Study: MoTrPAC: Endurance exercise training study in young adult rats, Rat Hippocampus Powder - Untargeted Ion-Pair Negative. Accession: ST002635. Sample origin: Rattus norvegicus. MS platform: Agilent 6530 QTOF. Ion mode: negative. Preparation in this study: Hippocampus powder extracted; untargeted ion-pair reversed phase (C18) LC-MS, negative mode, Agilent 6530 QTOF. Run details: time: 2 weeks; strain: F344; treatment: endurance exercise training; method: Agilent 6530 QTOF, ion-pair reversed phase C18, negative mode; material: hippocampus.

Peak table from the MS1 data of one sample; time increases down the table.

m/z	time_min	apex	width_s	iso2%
579.026	12.96	1.5e3	9	-
531.029	12.96	1.3e3	13	-
711.035	12.98	1.5e3	17	-
791.028	12.98	1.2e3	13	-
558.328	12.99	2.4e3	7	-
554.007	12.99	1.9e3	18	-
428.277	12.99	1.4e3	8	-
829.038	12.99	1.3e3	7	-
589.040	12.99	1.3e3	16	-
533.031	12.99	1.2e3	10	-
627.029	13.01	2.0e3	28	-
669.029	13.01	1.6e3	24	-
655.037	13.03	1.8e3	23	-
697.038	13.03	1.7e3	22	-
639.028	13.03	1.7e3	9	-
735.038	13.03	1.7e3	6	-
555.024	13.03	1.4e3	11	-
487.024	13.03	1.2e3	6	-
613.027	13.04	1.9e3	7	-
727.026	13.04	1.8e3	13	-
565.033	13.04	1.5e3	15	-
537.028	13.04	1.4e3	8	-
731.043	13.04	1.4e3	13	-
519.022	13.04	1.4e3	10	-
559.022	13.04	1.3e3	14	-
594.030	13.04	1.2e3	7	-
691.032	13.06	2.0e3	6	-
611.023	13.06	1.7e3	14	-
629.031	13.06	1.6e3	10	-
819.029	13.06	1.5e3	16	-
759.039	13.08	1.8e3	18	-
721.037	13.08	1.7e3	17	-
531.022	13.08	1.3e3	22	-
859.031	13.08	1.3e3	7	-
656.055	13.08	1.2e3	10	-
631.027	13.09	2.0e3	14	-
661.037	13.09	1.6e3	14	96
607.029	13.09	1.5e3	22	-
385.271	13.09	1.4e3	7	-
634.034	13.09	1.3e3	8	-
743.041	13.11	2.1e3	15	-
589.031	13.11	1.9e3	15	-
735.049	13.11	1.9e3	14	-
819.056	13.11	1.7e3	8	-
769.050	13.11	1.7e3	16	-
563.027	13.11	1.7e3	15	-
695.043	13.11	1.6e3	12	-
817.035	13.11	1.6e3	16	-
693.037	13.11	1.6e3	20	-
537.018	13.11	1.5e3	10	-
669.042	13.13	2.0e3	5	-
827.036	13.13	1.9e3	16	-
659.035	13.14	2.5e3	22	-
677.042	13.14	2.3e3	9	-
787.046	13.14	2.0e3	15	-
643.033	13.14	2.0e3	23	-
799.040	13.14	1.9e3	22	-
745.031	13.14	1.8e3	8	-
853.036	13.14	1.7e3	6	-
547.029	13.14	1.6e3	22	-
642.040	13.14	1.6e3	20	-
757.035	13.14	1.6e3	23	-
829.050	13.14	1.4e3	17	-
911.040	13.14	1.2e3	8	-
161.914	13.14	1.2e3	15	-
356.172	13.16	5.3e3	7	-
378.154	13.16	3.2e3	7	-
589.040	13.16	1.8e3	5	-
617.032	13.16	1.7e3	9	-
581.021	13.16	1.5e3	7	-
293.176	13.18	5.1e3	8	-
375.179	13.18	3.7e3	6	-
595.031	13.18	2.0e3	24	-
765.042	13.18	1.8e3	31	-
597.035	13.18	1.7e3	14	-
615.029	13.18	1.7e3	17	-
457.181	13.18	1.7e3	8	-
561.032	13.18	1.6e3	26	-
688.043	13.18	1.4e3	10	-
839.051	13.18	1.4e3	5	-
463.131	13.18	1.3e3	6	-
533.037	13.18	1.2e3	6	-
517.025	13.18	1.2e3	4	-
569.024	13.19	2.9e3	40	-
673.038	13.19	2.1e3	30	-
751.046	13.19	2.1e3	7	-
591.035	13.19	1.8e3	30	-
585.030	13.19	1.6e3	16	-
541.025	13.19	1.5e3	28	-
571.024	13.19	1.4e3	12	-
578.035	13.19	1.2e3	24	-
666.042	13.19	1.2e3	4	-
511.019	13.21	1.9e3	41	-
713.044	13.21	1.8e3	8	-
631.037	13.21	1.7e3	10	-
774.043	13.21	1.4e3	8	-
543.032	13.21	1.3e3	12	-
529.027	13.21	1.2e3	5	-
821.040	13.23	1.9e3	23	-
577.037	13.23	1.8e3	19	-
